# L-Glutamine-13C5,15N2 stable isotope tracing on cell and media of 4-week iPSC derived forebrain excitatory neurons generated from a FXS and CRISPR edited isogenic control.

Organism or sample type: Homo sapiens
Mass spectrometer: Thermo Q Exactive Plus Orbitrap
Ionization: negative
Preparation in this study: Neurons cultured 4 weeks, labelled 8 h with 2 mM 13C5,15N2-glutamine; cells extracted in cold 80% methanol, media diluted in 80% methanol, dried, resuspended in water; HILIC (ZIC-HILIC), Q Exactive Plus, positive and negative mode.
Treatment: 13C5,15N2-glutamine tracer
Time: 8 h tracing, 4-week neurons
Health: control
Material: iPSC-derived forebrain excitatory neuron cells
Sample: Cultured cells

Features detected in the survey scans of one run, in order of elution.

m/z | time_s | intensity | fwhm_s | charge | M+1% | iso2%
195.067 | 264 | 1.1e5 | 13 | - | - | -
192.077 | 264 | 1.1e5 | 13 | - | - | -
107.060 | 264 | 1.1e5 | 16 | - | - | -
106.043 | 264 | 1.0e5 | 9 | - | - | -
121.003 | 264 | 1.0e5 | 6 | - | - | -
119.048 | 264 | 9.9e4 | 10 | - | - | -
214.110 | 264 | 9.9e4 | 13 | - | - | -
189.089 | 264 | 9.8e4 | 10 | - | - | -
110.071 | 264 | 9.8e4 | 33 | - | - | -
241.121 | 264 | 9.7e4 | 7 | - | - | -
122.054 | 264 | 9.7e4 | 6 | - | - | -
175.098 | 264 | 9.5e4 | 6 | - | - | -
127.014 | 264 | 9.5e4 | 7 | - | - | -
219.100 | 264 | 9.3e4 | 17 | - | - | -
217.084 | 264 | 9.2e4 | 6 | - | - | -
139.014 | 264 | 8.8e4 | 6 | - | - | -
601.166 | 264 | 2.8e5 | 16 | 1 | 29 | 9
288.109 | 265 | 1.5e5 | 16 | - | - | -
158.054 | 265 | 1.5e5 | 10 | - | - | -
220.084 | 265 | 1.4e5 | 5 | - | - | -
218.563 | 265 | 1.1e5 | 23 | - | - | -
137.054 | 265 | 1.1e5 | 24 | - | - | -
103.029 | 265 | 9.6e4 | 7 | - | - | -
273.111 | 265 | 9.0e4 | 6 | - | - | -
250.085 | 265 | 8.7e4 | 6 | - | - | -
243.081 | 267 | 1.3e5 | 16 | - | - | -
220.107 | 267 | 1.1e5 | 20 | - | - | -
655.221 | 267 | 8.6e4 | 14 | 1 | 39 | -
258.075 | 268 | 2.0e5 | 23 | - | - | -
117.020 | 268 | 2.0e5 | 6 | - | - | -
266.104 | 268 | 9.3e4 | 21 | - | - | -
304.062 | 268 | 1.0e5 | 9 | - | - | -
421.192 | 270 | 1.1e5 | 18 | - | - | -
302.065 | 271 | 2.9e5 | 9 | - | - | -
373.084 | 271 | 2.7e5 | 20 | 1 | 24 | -
278.104 | 271 | 1.1e5 | 20 | - | - | -
570.214 | 272 | 2.1e5 | 19 | - | - | -
190.036 | 275 | 1.9e5 | 21 | - | - | -
100.984 | 275 | 1.8e5 | 16 | - | - | -
80.010 | 275 | 1.6e5 | 11 | - | - | -
307.127 | 275 | 8.6e4 | 21 | - | - | -
410.087 | 276 | 6.6e5 | 14 | 1 | 19 | 32
307.094 | 277 | 1.7e5 | 23 | - | - | -
542.147 | 277 | 1.0e5 | 14 | - | - | -
117.033 | 278 | 3.3e5 | 26 | - | - | -
307.098 | 278 | 1.4e5 | 17 | - | - | -
700.217 | 278 | 1.1e5 | 13 | - | - | -
181.051 | 278 | 1.0e5 | 24 | - | - | -
230.138 | 278 | 6.1e5 | 22 | - | - | -
137.071 | 280 | 3.3e5 | 27 | - | - | -
348.107 | 280 | 2.8e5 | 13 | - | - | -
235.072 | 280 | 1.7e5 | 23 | - | - | -
100.998 | 280 | 9.8e4 | 6 | - | - | -
186.042 | 280 | 8.7e4 | 7 | - | - | -
273.125 | 280 | 6.4e5 | 23 | - | - | -
486.172 | 280 | 1.1e5 | 24 | - | - | -
114.018 | 281 | 5.3e5 | 19 | - | - | -
117.020 | 281 | 2.3e5 | 6 | - | - | -
230.105 | 281 | 2.3e5 | 14 | - | - | -
227.105 | 281 | 1.5e5 | 8 | - | - | -
84.027 | 281 | 1.5e5 | 21 | - | - | -
118.004 | 281 | 1.4e5 | 13 | - | - | -
675.240 | 281 | 1.4e5 | 13 | 1 | 39 | -
187.081 | 281 | 1.4e5 | 6 | - | - | -
160.070 | 281 | 1.4e5 | 13 | - | - | -
172.070 | 281 | 1.3e5 | 10 | - | - | -
135.038 | 281 | 1.2e5 | 7 | - | - | -
109.003 | 281 | 1.2e5 | 7 | - | - | -
72.992 | 281 | 1.1e5 | 9 | - | - | -
158.054 | 281 | 1.1e5 | 14 | - | - | -
192.077 | 281 | 1.1e5 | 14 | - | - | -
106.044 | 281 | 1.1e5 | 13 | - | - | -
168.081 | 281 | 9.8e4 | 17 | - | - | -
195.067 | 281 | 9.0e4 | 6 | - | - | -
240.089 | 281 | 1.3e5 | 11 | - | - | -
641.255 | 281 | 9.9e4 | 9 | 1 | 37 | -
351.103 | 282 | 4.3e5 | 24 | 1 | 18 | -
176.071 | 282 | 1.4e5 | 24 | - | - | -
326.109 | 282 | 1.4e5 | 13 | - | - | -
144.019 | 282 | 1.1e5 | 9 | - | - | -
153.066 | 282 | 1.0e5 | 13 | - | - | -
140.071 | 282 | 1.0e5 | 24 | - | - | -
661.244 | 283 | 2.6e5 | 11 | 1 | 36 | 10
634.245 | 283 | 8.7e4 | 10 | 1 | 34 | -
144.081 | 284 | 5.0e5 | 17 | - | - | -
389.121 | 284 | 3.3e5 | 10 | 1 | 14 | -
172.051 | 284 | 1.6e5 | 13 | - | - | -
147.055 | 284 | 1.5e5 | 11 | - | - | -
180.066 | 284 | 1.5e5 | 11 | - | - | -
106.048 | 284 | 1.3e5 | 21 | - | - | -
149.071 | 284 | 1.2e5 | 13 | - | - | -
146.046 | 284 | 1.0e5 | 16 | - | - | -
119.043 | 284 | 1.0e5 | 14 | - | - | -
323.107 | 284 | 9.8e4 | 16 | - | - | -
170.072 | 284 | 9.2e4 | 6 | - | - | -
229.073 | 284 | 8.6e4 | 10 | - | - | -
627.259 | 284 | 3.6e5 | 10 | 1 | 32 | 9
264.124 | 284 | 1.0e5 | 13 | - | - | -
686.222 | 284 | 9.0e4 | 10 | - | - | -
101.023 | 285 | 6.5e5 | 88 | - | - | -
644.251 | 285 | 6.2e5 | 10 | 1 | 36 | 10
619.273 | 285 | 5.7e5 | 9 | 1 | 26 | 6
87.044 | 285 | 5.5e5 | 35 | - | - | -
149.060 | 285 | 1.4e5 | 23 | - | - | -
162.055 | 285 | 1.3e5 | 33 | - | - | -
135.011 | 285 | 1.0e5 | 24 | - | - | -
638.301 | 285 | 1.0e5 | 13 | - | - | -
174.092 | 285 | 9.8e4 | 6 | - | - | -
236.056 | 285 | 8.7e4 | 20 | - | - | -
576.188 | 286 | 3.2e5 | 14 | - | - | -
677.160 | 286 | 1.7e5 | 11 | 1 | 34 | -
192.066 | 287 | 1.3e5 | 35 | - | - | -
652.318 | 287 | 1.2e5 | 10 | - | - | -
397.126 | 287 | 1.0e5 | 17 | - | - | -
170.091 | 288 | 3.2e5 | 14 | - | - | -
170.996 | 288 | 2.2e5 | 45 | - | - | -
72.799 | 288 | 1.9e5 | 7 | - | - | -
115.058 | 288 | 1.2e5 | 60 | - | - | -
281.027 | 288 | 9.7e4 | 11 | - | - | -
165.068 | 288 | 9.7e4 | 10 | - | - | -
118.065 | 288 | 9.1e4 | 11 | - | - | -
214.108 | 290 | 2.0e5 | 23 | - | - | -
592.279 | 290 | 1.1e5 | 23 | - | - | -
152.107 | 291 | 3.5e5 | 7 | - | - | -
542.203 | 291 | 1.6e5 | 16 | - | - | -
83.012 | 291 | 1.2e5 | 23 | - | - | -
158.060 | 291 | 8.6e4 | 7 | - | - | -
328.089 | 292 | 3.1e5 | 6 | - | - | -
328.234 | 292 | 2.2e5 | 5 | - | - | -
144.066 | 292 | 8.8e4 | 6 | - | - | -
78.956 | 294 | 4.7e5 | 14 | - | - | -
232.119 | 294 | 2.7e5 | 20 | - | - | -
78.955 | 294 | 2.5e5 | 10 | - | - | -
327.985 | 294 | 2.5e5 | 13 | - | - | -
274.130 | 294 | 1.8e5 | 30 | - | - | -
97.045 | 294 | 9.0e4 | 17 | - | - | -
244.119 | 294 | 2.4e5 | 17 | - | - | -
604.317 | 294 | 1.9e5 | 24 | - | - | -
327.980 | 294 | 1.1e5 | 16 | - | - | -
596.119 | 294 | 8.7e4 | 14 | - | - | -
326.188 | 295 | 1.3e5 | 27 | - | - | -
164.115 | 295 | 8.6e4 | 11 | - | - | -
73.011 | 297 | 1.4e5 | 21 | - | - | -
123.044 | 297 | 9.7e4 | 33 | - | - | -
351.031 | 297 | 9.1e4 | 24 | - | - | -
135.030 | 298 | 5.9e5 | 20 | - | - | -
90.026 | 298 | 4.7e5 | 6 | - | - | -
294.146 | 298 | 4.7e5 | 23 | - | - | -
117.019 | 298 | 4.4e5 | 6 | - | - | -
138.030 | 298 | 3.9e5 | 6 | - | - | -
225.089 | 298 | 3.4e5 | 3 | - | - | -
228.089 | 298 | 3.2e5 | 3 | - | - | -
585.289 | 298 | 3.1e5 | 26 | 1 | 34 | -
188.093 | 298 | 2.3e5 | 6 | - | - | -
239.105 | 298 | 2.2e5 | 4 | - | - | -
986.153 | 298 | 2.1e5 | 21 | - | - | -
143.035 | 298 | 2.1e5 | 6 | - | - | -
229.084 | 298 | 1.8e5 | 5 | - | - | -
106.048 | 298 | 1.7e5 | 4 | - | - | -
218.104 | 298 | 1.5e5 | 6 | - | - | -
378.046 | 298 | 1.4e5 | 13 | - | - | -
72.008 | 298 | 1.2e5 | 31 | - | - | -
221.104 | 298 | 1.1e5 | 30 | - | - | -
170.118 | 298 | 1.1e5 | 30 | - | - | -
269.116 | 298 | 1.0e5 | 7 | - | - | -
203.105 | 298 | 9.7e4 | 18 | - | - | -
123.066 | 298 | 8.7e4 | 7 | - | - | -
115.075 | 299 | 6.5e5 | 11 | - | - | -
173.100 | 299 | 4.9e5 | 23 | - | - | -
82.011 | 299 | 4.8e5 | 17 | - | - | -
73.012 | 299 | 4.7e5 | 18 | - | - | -
593.275 | 299 | 2.5e5 | 33 | 1 | 33 | -
140.107 | 299 | 1.8e5 | 21 | - | - | -
143.070 | 299 | 1.4e5 | 119 | - | - | -
428.160 | 299 | 9.6e4 | 23 | - | - | -
424.143 | 300 | 1.1e5 | 6 | - | - | -
350.028 | 301 | 7.7e5 | 27 | - | - | -
78.956 | 301 | 6.1e5 | 7 | - | - | -
328.019 | 301 | 5.1e5 | 17 | - | - | -
331.054 | 301 | 2.8e5 | 17 | - | - | -
91.039 | 301 | 2.7e5 | 24 | - | - | -
328.078 | 301 | 2.4e5 | 17 | - | - | -
173.094 | 301 | 1.2e5 | 6 | - | - | -
660.106 | 301 | 1.2e5 | 21 | - | - | -
185.154 | 301 | 9.9e4 | 37 | - | - | -
624.201 | 301 | 1.7e5 | 14 | - | - | -
629.180 | 301 | 8.8e4 | 27 | - | - | -
152.107 | 302 | 6.1e5 | 20 | - | - | -
110.096 | 302 | 3.4e5 | 23 | - | - | -
327.855 | 302 | 2.5e5 | 8 | - | - | -
92.033 | 302 | 1.8e5 | 7 | - | - | -
987.154 | 302 | 1.1e5 | 18 | - | - | -
119.034 | 302 | 1.0e5 | 28 | - | - | -
126.055 | 302 | 9.3e4 | 8 | - | - | -
427.971 | 303 | 1.1e5 | 24 | - | - | -
346.168 | 304 | 3.9e5 | 11 | 1 | 24 | -
328.002 | 304 | 3.4e5 | 5 | - | - | -
293.138 | 304 | 2.9e5 | 22 | - | - | -
117.019 | 304 | 2.7e5 | 9 | - | - | -
618.333 | 304 | 1.9e5 | 20 | - | - | -
212.075 | 304 | 1.5e5 | 66 | - | - | -
251.105 | 304 | 1.3e5 | 5 | - | - | -
137.071 | 304 | 1.3e5 | 16 | - | - | -
328.157 | 304 | 1.1e5 | 9 | - | - | -
328.241 | 304 | 1.6e5 | 5 | - | - | -
389.162 | 305 | 5.9e5 | 13 | - | - | -
114.018 | 305 | 4.3e5 | 31 | - | - | -
111.019 | 305 | 3.3e5 | 38 | - | - | -
76.987 | 305 | 1.9e5 | 9 | - | - | -
115.014 | 305 | 1.9e5 | 17 | - | - | -
100.998 | 305 | 1.3e5 | 6 | - | - | -
135.050 | 305 | 1.1e5 | 7 | - | - | -
153.030 | 305 | 1.0e5 | 26 | - | - | -
201.089 | 305 | 1.0e5 | 10 | - | - | -
187.041 | 307 | 7.1e5 | 10 | - | - | -
186.045 | 307 | 1.9e5 | 10 | - | - | -
194.118 | 307 | 1.7e5 | 21 | - | - | -
244.084 | 307 | 1.1e5 | 6 | - | - | -
345.171 | 307 | 1.1e5 | 11 | - | - | -
84.019 | 307 | 9.7e4 | 13 | - | - | -
72.992 | 307 | 9.3e4 | 7 | - | - | -
85.039 | 307 | 8.9e4 | 11 | - | - | -
249.154 | 307 | 2.5e5 | 19 | - | - | -
580.124 | 308 | 2.0e5 | 14 | - | - | -
71.012 | 308 | 1.3e5 | 57 | - | - | -
164.115 | 308 | 9.7e4 | 9 | - | - | -
253.067 | 308 | 9.5e4 | 14 | - | - | -
212.129 | 308 | 9.0e4 | 13 | - | - | -
277.074 | 308 | 8.7e4 | 13 | - | - | -
146.024 | 309 | 1.3e5 | 24 | - | - | -
292.158 | 309 | 1.0e5 | 10 | - | - | -
132.039 | 309 | 8.7e4 | 6 | - | - | -
281.027 | 310 | 6.1e5 | 10 | - | - | -
679.081 | 311 | 3.8e5 | 29 | 1 | 26 | -
388.129 | 311 | 3.5e5 | 7 | 1 | 12 | -
117.020 | 311 | 2.0e5 | 6 | - | - | -
84.044 | 311 | 1.0e5 | 14 | - | - | -
121.059 | 311 | 9.9e4 | 21 | - | - | -
544.219 | 311 | 3.7e5 | 10 | - | - | -
539.134 | 311 | 1.1e5 | 33 | - | - | -
95.979 | 312 | 1.9e5 | 99 | - | - | -
116.034 | 312 | 1.3e5 | 35 | - | - | -
141.030 | 312 | 1.2e5 | 14 | - | - | -
109.003 | 312 | 1.2e5 | 7 | - | - | -
643.176 | 312 | 2.0e5 | 10 | 1 | 24 | -
252.074 | 312 | 1.6e5 | 14 | - | - | -
502.011 | 312 | 1.4e5 | 9 | 1 | 25 | -
314.123 | 314 | 1.5e5 | 13 | - | - | -
157.086 | 314 | 1.2e5 | 17 | - | - | -
100.984 | 314 | 1.1e5 | 14 | - | - | -
396.114 | 314 | 9.2e4 | 20 | - | - | -
413.023 | 314 | 1.3e5 | 5 | - | - | -
137.035 | 315 | 4.7e5 | 38 | - | - | -
103.039 | 315 | 2.9e5 | 20 | - | - | -
178.061 | 315 | 2.4e5 | 21 | - | - | -
191.093 | 315 | 2.4e5 | 26 | - | - | -
98.035 | 315 | 2.0e5 | 34 | - | - | -
197.083 | 315 | 1.3e5 | 23 | - | - | -
169.097 | 315 | 1.2e5 | 20 | - | - | -
189.041 | 315 | 1.2e5 | 21 | - | - | -
174.041 | 315 | 1.0e5 | 6 | - | - | -
639.150 | 315 | 1.1e5 | 8 | - | - | -
202.073 | 317 | 5.9e5 | 28 | - | - | -
177.077 | 317 | 5.9e5 | 33 | - | - | -
173.082 | 317 | 5.0e5 | 31 | - | - | -
116.024 | 317 | 4.5e5 | 28 | - | - | -
216.089 | 317 | 4.3e5 | 30 | - | - | -
225.089 | 317 | 4.0e5 | 4 | - | - | -
183.067 | 317 | 3.7e5 | 18 | - | - | -
190.073 | 317 | 3.6e5 | 30 | - | - | -
228.089 | 317 | 3.6e5 | 4 | 1 | 15 | -
200.094 | 317 | 3.6e5 | 23 | - | - | -
123.019 | 317 | 3.4e5 | 30 | - | - | -
174.078 | 317 | 3.3e5 | 18 | - | - | -
196.062 | 317 | 3.3e5 | 28 | - | - | -
255.100 | 317 | 2.8e5 | 3 | - | - | -
203.093 | 317 | 2.8e5 | 30 | - | - | -
191.057 | 317 | 2.6e5 | 30 | - | - | -
117.019 | 317 | 2.6e5 | 6 | - | - | -
155.035 | 317 | 2.6e5 | 23 | - | - | -
162.078 | 317 | 2.5e5 | 30 | - | - | -
166.061 | 317 | 2.5e5 | 35 | - | - | -
243.100 | 317 | 2.5e5 | 4 | - | - | -
205.073 | 317 | 2.4e5 | 14 | - | - | -
239.105 | 317 | 2.3e5 | 5 | - | - | -
158.035 | 317 | 2.3e5 | 20 | - | - | -
146.965 | 317 | 2.2e5 | 7 | - | - | -
211.073 | 317 | 2.1e5 | 28 | - | - | -
179.057 | 317 | 2.1e5 | 16 | - | - | -
176.046 | 317 | 2.1e5 | 17 | - | - | -
241.084 | 317 | 2.1e5 | 4 | - | - | -
143.035 | 317 | 2.1e5 | 10 | - | - | -
147.030 | 317 | 2.1e5 | 21 | - | - | -
151.062 | 317 | 2.0e5 | 27 | - | - | -
142.040 | 317 | 2.0e5 | 28 | - | - | -
232.084 | 317 | 1.9e5 | 4 | - | - | -
176.057 | 317 | 1.9e5 | 17 | - | - | -
135.019 | 317 | 1.7e5 | 21 | - | - | -
115.029 | 317 | 1.7e5 | 17 | - | - | -
177.041 | 317 | 1.7e5 | 23 | - | - | -
213.078 | 317 | 1.7e5 | 14 | - | - | -
227.105 | 317 | 1.6e5 | 4 | - | - | -
182.047 | 317 | 1.6e5 | 23 | - | - | -
117.045 | 317 | 1.6e5 | 24 | - | - | -
267.100 | 317 | 1.6e5 | 3 | - | - | -
180.077 | 317 | 1.6e5 | 28 | - | - | -
223.074 | 317 | 1.6e5 | 5 | - | - | -
215.093 | 317 | 1.6e5 | 21 | - | - | -
226.073 | 317 | 1.5e5 | 10 | - | - | -
162.030 | 317 | 1.5e5 | 23 | - | - | -
218.104 | 317 | 1.5e5 | 21 | - | - | -
266.116 | 317 | 1.4e5 | 4 | - | - | -
154.061 | 317 | 1.4e5 | 23 | - | - | -
144.019 | 317 | 1.4e5 | 11 | - | - | -
219.088 | 317 | 1.4e5 | 17 | - | - | -
253.084 | 317 | 1.4e5 | 3 | - | - | -
244.084 | 317 | 1.4e5 | 4 | - | - | -
97.003 | 317 | 1.3e5 | 18 | - | - | -
218.068 | 317 | 1.3e5 | 20 | - | - | -
172.957 | 317 | 1.3e5 | 9 | - | - | -
252.100 | 317 | 1.3e5 | 4 | - | - | -
149.035 | 317 | 1.3e5 | 27 | - | - | -
269.116 | 317 | 1.2e5 | 4 | - | - | -
190.062 | 317 | 1.2e5 | 23 | - | - | -
172.070 | 317 | 1.2e5 | 16 | - | - | -
207.088 | 317 | 1.1e5 | 23 | - | - | -
264.101 | 317 | 1.1e5 | 4 | - | - | -
123.030 | 317 | 1.1e5 | 16 | - | - | -
157.076 | 317 | 1.1e5 | 14 | - | - | -
160.070 | 317 | 1.0e5 | 14 | - | - | -
96.044 | 317 | 1.0e5 | 23 | - | - | -
212.057 | 317 | 1.0e5 | 14 | - | - | -
106.048 | 317 | 1.0e5 | 13 | - | - | -
294.111 | 317 | 1.0e5 | 4 | - | - | -
108.032 | 317 | 1.0e5 | 13 | - | - | -
258.100 | 317 | 1.0e5 | 5 | - | - | -
285.111 | 317 | 1.0e5 | 4 | - | - | -
167.057 | 317 | 9.9e4 | 30 | - | - | -
282.111 | 317 | 9.7e4 | 4 | - | - | -
296.127 | 317 | 9.5e4 | 3 | - | - | -
246.100 | 317 | 9.3e4 | 4 | - | - | -
242.068 | 317 | 9.3e4 | 4 | - | - | -
235.954 | 317 | 9.2e4 | 6 | - | - | -
226.084 | 317 | 9.1e4 | 4 | - | - | -
227.068 | 317 | 9.0e4 | 4 | - | - | -
188.082 | 317 | 8.6e4 | 14 | - | - | -
588.127 | 317 | 2.5e5 | 6 | 1 | 20 | -
219.077 | 318 | 5.3e5 | 14 | - | - | -
137.103 | 318 | 3.3e5 | 13 | - | - | -
322.069 | 318 | 3.0e5 | 5 | 1 | 6 | -
373.093 | 318 | 2.6e5 | 6 | 1 | 16 | -
96.976 | 318 | 1.6e5 | 77 | - | - | -
165.040 | 318 | 1.3e5 | 23 | - | - | -
215.010 | 318 | 1.2e5 | 27 | - | - | -
115.058 | 318 | 1.1e5 | 27 | - | - | -
552.222 | 318 | 1.0e5 | 4 | - | - | -
411.057 | 319 | 5.6e5 | 5 | 1 | 12 | 10
80.964 | 319 | 4.7e5 | 14 | - | - | -
148.043 | 319 | 2.3e5 | 11 | - | - | -
566.145 | 320 | 3.7e5 | 7 | 1 | 25 | -
419.043 | 320 | 8.9e4 | 6 | - | - | -
196.072 | 321 | 3.5e5 | 13 | - | - | -
499.168 | 321 | 1.6e5 | 6 | - | - | -
132.093 | 321 | 1.1e5 | 6 | - | - | -
564.224 | 321 | 9.2e4 | 9 | - | - | -
220.065 | 322 | 2.7e5 | 13 | - | - | -
158.071 | 322 | 2.2e5 | 28 | - | - | -
550.192 | 322 | 1.2e5 | 10 | - | - | -
93.044 | 322 | 1.2e5 | 30 | - | - | -
156.066 | 322 | 8.9e4 | 16 | - | - | -
434.172 | 322 | 2.9e5 | 10 | 1 | 23 | -
237.209 | 324 | 4.3e5 | 3 | - | - | -
224.094 | 324 | 1.4e5 | 6 | - | - | -
271.095 | 324 | 1.2e5 | 3 | - | - | -
187.073 | 324 | 1.2e5 | 6 | - | - | -
232.084 | 324 | 1.2e5 | 4 | - | - | -
217.073 | 324 | 1.1e5 | 6 | - | - | -
125.071 | 324 | 1.1e5 | 11 | - | - | -
249.089 | 324 | 1.0e5 | 6 | - | - | -
121.029 | 325 | 4.0e5 | 97 | - | - | -
237.058 | 325 | 2.9e5 | 3 | - | - | -
458.201 | 325 | 1.3e5 | 10 | - | - | -
134.071 | 326 | 4.1e5 | 34 | - | - | -
94.028 | 326 | 2.9e5 | 7 | - | - | -
237.139 | 326 | 2.3e5 | 4 | - | - | -
84.027 | 326 | 1.3e5 | 27 | - | - | -
97.044 | 326 | 1.3e5 | 6 | - | - | -
160.051 | 328 | 7.0e5 | 6 | - | - | -
146.035 | 328 | 7.0e5 | 4 | - | - | -
158.046 | 328 | 6.4e5 | 6 | - | - | -
173.046 | 328 | 6.0e5 | 11 | - | - | -
198.078 | 328 | 5.9e5 | 33 | - | - | -
210.078 | 328 | 5.6e5 | 31 | - | - | -
149.046 | 328 | 5.5e5 | 30 | - | - | -
119.024 | 328 | 5.5e5 | 4 | - | - | -
89.013 | 328 | 5.2e5 | 6 | - | - | -
133.040 | 328 | 5.1e5 | 30 | - | - | -
117.019 | 328 | 5.0e5 | 6 | - | - | -
201.078 | 328 | 4.9e5 | 6 | - | - | -
185.083 | 328 | 4.7e5 | 27 | - | - | -
